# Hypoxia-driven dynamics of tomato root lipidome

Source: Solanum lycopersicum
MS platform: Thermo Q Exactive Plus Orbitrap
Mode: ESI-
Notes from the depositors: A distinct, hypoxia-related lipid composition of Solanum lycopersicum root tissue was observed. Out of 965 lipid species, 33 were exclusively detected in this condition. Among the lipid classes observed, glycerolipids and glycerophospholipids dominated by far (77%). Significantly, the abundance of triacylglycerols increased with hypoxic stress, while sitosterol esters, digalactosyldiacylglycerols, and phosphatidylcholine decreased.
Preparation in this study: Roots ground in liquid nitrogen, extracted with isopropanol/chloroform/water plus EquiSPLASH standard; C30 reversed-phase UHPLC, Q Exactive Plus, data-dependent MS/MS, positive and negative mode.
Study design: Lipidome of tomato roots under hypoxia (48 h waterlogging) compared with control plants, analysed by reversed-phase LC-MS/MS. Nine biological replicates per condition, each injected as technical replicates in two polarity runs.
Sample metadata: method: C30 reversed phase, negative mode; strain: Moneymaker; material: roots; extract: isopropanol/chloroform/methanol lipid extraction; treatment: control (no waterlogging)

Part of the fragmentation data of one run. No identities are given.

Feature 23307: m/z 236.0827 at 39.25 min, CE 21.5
69.956, 9
71.072, 31
71.077, 30
71.081, 14
87.924, 14
91.930, 15
95.869, 10
103.919, 50
174.009, 19
176.024, 57
178.040, 100
190.927, 20
199.850, 19
200.850, 22
222.192, 10
236.085, 20

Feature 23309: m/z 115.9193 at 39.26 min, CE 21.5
70.931, 2
70.935, 1
99.924, 13
115.919, 100

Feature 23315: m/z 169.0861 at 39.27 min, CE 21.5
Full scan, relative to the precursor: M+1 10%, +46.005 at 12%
71.049, 8
123.080, 5
125.060, 7
125.096, 100
169.086, 39

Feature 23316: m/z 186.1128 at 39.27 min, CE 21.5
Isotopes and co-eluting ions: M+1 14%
97.064, 3
99.924, 3
125.096, 90
142.094, 4
142.897, 7
158.892, 10
169.086, 3
186.113, 100

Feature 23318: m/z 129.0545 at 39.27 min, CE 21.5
71.058, 58
85.028, 71
87.031, 11
99.924, 100
101.023, 16
126.873, 11
129.054, 29

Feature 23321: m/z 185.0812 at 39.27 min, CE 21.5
50.908, 6
71.894, 7
75.915, 6
99.925, 17
123.080, 14
125.096, 22
140.899, 47
141.091, 100
156.894, 71
185.082, 63

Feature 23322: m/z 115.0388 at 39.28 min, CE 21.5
97.930, 10
99.924, 100

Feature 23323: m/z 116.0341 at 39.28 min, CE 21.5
71.074, 8
71.078, 4
99.924, 100
100.925, 4

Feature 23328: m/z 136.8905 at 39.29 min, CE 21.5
93.033, 6
136.891, 100

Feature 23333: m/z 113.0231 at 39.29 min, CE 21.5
68.994, 100

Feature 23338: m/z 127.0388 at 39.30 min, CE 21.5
69.946, 100
69.950, 87
83.049, 88
127.039, 30

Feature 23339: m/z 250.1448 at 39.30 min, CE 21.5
71.074, 18
71.078, 8
103.918, 5
191.963, 4
250.144, 100

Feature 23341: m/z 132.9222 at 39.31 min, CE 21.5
100.932, 10
115.919, 100
116.920, 4
132.922, 20

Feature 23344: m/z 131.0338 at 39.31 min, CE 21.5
60.904, 3
69.033, 3
85.064, 11
87.044, 27
98.938, 8
99.924, 25
113.925, 100
131.034, 13

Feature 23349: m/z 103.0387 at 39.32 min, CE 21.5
57.033, 100
59.012, 30
99.924, 56
100.924, 64
100.931, 16
103.039, 89

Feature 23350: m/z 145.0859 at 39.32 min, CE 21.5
99.924, 6
100.932, 81
101.932, 8
115.919, 100
116.919, 10
116.927, 4

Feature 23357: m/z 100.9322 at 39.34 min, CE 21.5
99.924, 24
100.902, 1
100.925, 18
100.932, 100
100.966, 1
101.023, 1

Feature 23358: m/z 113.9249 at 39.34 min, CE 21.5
68.994, 8
69.998, 6
70.028, 1
97.930, 12
113.925, 100

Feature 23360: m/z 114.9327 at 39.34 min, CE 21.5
97.930, 10
99.924, 89
114.933, 100

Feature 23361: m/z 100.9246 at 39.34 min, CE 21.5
99.924, 27
100.901, 1
100.925, 22
100.932, 100
100.966, 1

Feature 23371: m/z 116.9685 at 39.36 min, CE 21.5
71.076, 5
99.924, 100
100.925, 13
116.968, 7

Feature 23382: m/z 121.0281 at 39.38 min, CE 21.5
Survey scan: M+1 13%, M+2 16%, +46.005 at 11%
72.042, 3
94.028, 6
121.028, 100

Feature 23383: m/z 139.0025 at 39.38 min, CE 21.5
54.043, 14
69.990, 15
78.957, 21
95.049, 22
111.007, 100
139.003, 95

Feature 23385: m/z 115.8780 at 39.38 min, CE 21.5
99.924, 100
115.878, 5

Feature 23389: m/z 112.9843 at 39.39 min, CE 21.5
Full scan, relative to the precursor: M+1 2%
68.994, 100
112.984, 9

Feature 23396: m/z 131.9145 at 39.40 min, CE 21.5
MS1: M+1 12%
70.052, 4
99.924, 4
100.932, 6
115.919, 100

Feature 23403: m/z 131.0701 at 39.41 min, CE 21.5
71.070, 6
71.075, 9
71.078, 6
71.082, 3
85.064, 12
87.044, 23
98.937, 6
99.924, 21
113.023, 3
113.925, 100
131.070, 15

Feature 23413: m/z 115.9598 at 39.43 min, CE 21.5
99.924, 100

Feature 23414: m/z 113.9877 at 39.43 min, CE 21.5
68.994, 92
69.998, 87
97.930, 100
113.988, 20

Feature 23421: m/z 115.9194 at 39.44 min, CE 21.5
70.933, 1
99.924, 12
115.919, 100

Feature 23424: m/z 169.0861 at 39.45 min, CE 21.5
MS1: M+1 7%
69.901, 27
71.049, 9
97.064, 6
123.080, 3
125.059, 6
125.096, 100
134.893, 4
169.086, 38

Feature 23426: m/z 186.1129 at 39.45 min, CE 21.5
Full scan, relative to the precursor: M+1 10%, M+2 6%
125.096, 68
142.094, 3
158.893, 14
169.084, 3
186.113, 100

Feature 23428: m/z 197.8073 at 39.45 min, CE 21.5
153.091, 1
160.841, 10
162.838, 26
197.807, 100

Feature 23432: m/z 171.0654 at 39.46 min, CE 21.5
59.012, 8
76.032, 5
106.101, 6
109.064, 16
127.038, 8
127.075, 100
127.111, 14
128.079, 6
134.893, 13
136.890, 11
171.066, 35

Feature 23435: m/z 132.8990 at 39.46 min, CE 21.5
100.932, 9
115.919, 100
116.920, 3
132.899, 4

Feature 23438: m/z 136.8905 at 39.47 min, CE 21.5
69.985, 6
93.033, 4
99.924, 1
124.010, 1
136.891, 100

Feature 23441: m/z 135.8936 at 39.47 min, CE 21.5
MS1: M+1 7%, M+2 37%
86.037, 2
93.033, 3
99.924, 7
135.894, 100

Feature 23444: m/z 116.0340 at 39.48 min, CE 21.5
99.924, 100
100.924, 4

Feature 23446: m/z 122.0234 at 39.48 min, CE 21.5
52.923, 5
94.028, 37
122.024, 100

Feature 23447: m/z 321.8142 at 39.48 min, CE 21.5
65.933, 23
96.128, 23
162.838, 100
225.798, 28
227.795, 52
277.785, 54
311.938, 27

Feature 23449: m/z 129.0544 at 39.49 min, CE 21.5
85.028, 81
97.869, 16
99.924, 100
101.023, 28

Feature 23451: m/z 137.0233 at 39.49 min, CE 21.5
71.074, 58
71.078, 33
71.081, 24
81.891, 16
93.033, 100
137.023, 67

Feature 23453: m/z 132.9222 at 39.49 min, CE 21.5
100.932, 10
115.919, 100
116.920, 4
132.922, 20

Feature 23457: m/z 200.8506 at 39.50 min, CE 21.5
70.063, 13
99.924, 100
156.893, 9

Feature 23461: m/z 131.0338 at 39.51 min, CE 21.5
70.900, 16
85.064, 12
87.044, 27
98.938, 5
99.924, 29
113.023, 4
113.925, 100
131.034, 15

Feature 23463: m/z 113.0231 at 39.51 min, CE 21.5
68.994, 100

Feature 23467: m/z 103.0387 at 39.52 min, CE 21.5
57.033, 87
71.072, 32
71.077, 38
71.080, 27
99.924, 48
100.924, 92
103.038, 100

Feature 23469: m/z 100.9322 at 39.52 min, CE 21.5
83.929, 1
100.932, 100

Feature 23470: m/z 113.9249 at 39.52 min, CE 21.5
68.994, 7
69.998, 7
97.930, 11
113.925, 100

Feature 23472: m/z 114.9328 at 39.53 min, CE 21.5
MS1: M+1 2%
68.994, 4
97.930, 10
99.924, 95
114.933, 100

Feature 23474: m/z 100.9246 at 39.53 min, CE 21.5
99.924, 28
100.898, 1
100.925, 22
100.932, 100
100.963, 1
101.023, 1

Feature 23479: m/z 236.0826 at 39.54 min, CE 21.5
55.919, 14
58.967, 15
59.976, 16
87.923, 17
91.930, 17
103.919, 43
103.990, 14
145.930, 19
174.008, 23
176.024, 94
178.040, 100
190.927, 20
199.851, 45
200.851, 42
201.852, 14
236.084, 20

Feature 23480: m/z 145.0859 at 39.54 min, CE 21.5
69.893, 4
69.897, 5
99.924, 5
100.932, 84
101.932, 10
115.919, 100
116.919, 10
116.927, 4

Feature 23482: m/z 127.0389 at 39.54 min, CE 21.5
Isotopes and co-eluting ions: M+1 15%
50.034, 25
83.012, 25
83.049, 100
99.007, 37
127.039, 65

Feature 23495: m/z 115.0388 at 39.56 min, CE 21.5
68.994, 3
97.930, 9
99.924, 100

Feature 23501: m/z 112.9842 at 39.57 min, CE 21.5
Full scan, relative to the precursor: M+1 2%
68.994, 100
112.984, 10

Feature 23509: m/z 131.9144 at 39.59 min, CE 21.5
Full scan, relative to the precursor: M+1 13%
99.924, 5
100.932, 6
115.919, 100

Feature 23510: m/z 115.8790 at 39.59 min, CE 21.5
70.534, 11
99.924, 100
115.880, 5

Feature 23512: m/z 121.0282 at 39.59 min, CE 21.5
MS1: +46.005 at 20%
94.028, 11
121.028, 100

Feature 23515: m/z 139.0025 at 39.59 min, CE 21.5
71.072, 49
71.077, 29
71.080, 30
83.012, 19
90.990, 18
111.007, 100
117.885, 15
139.003, 91

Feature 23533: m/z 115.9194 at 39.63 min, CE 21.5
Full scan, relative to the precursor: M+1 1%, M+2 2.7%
70.932, 2
99.924, 12
115.919, 100

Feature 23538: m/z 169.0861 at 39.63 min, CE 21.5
71.049, 8
123.081, 4
125.059, 8
125.096, 100
169.086, 42

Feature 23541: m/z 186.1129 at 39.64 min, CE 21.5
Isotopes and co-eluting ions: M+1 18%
125.096, 66
141.904, 2
142.095, 4
142.897, 6
143.071, 2
158.846, 2
158.892, 10
186.113, 100
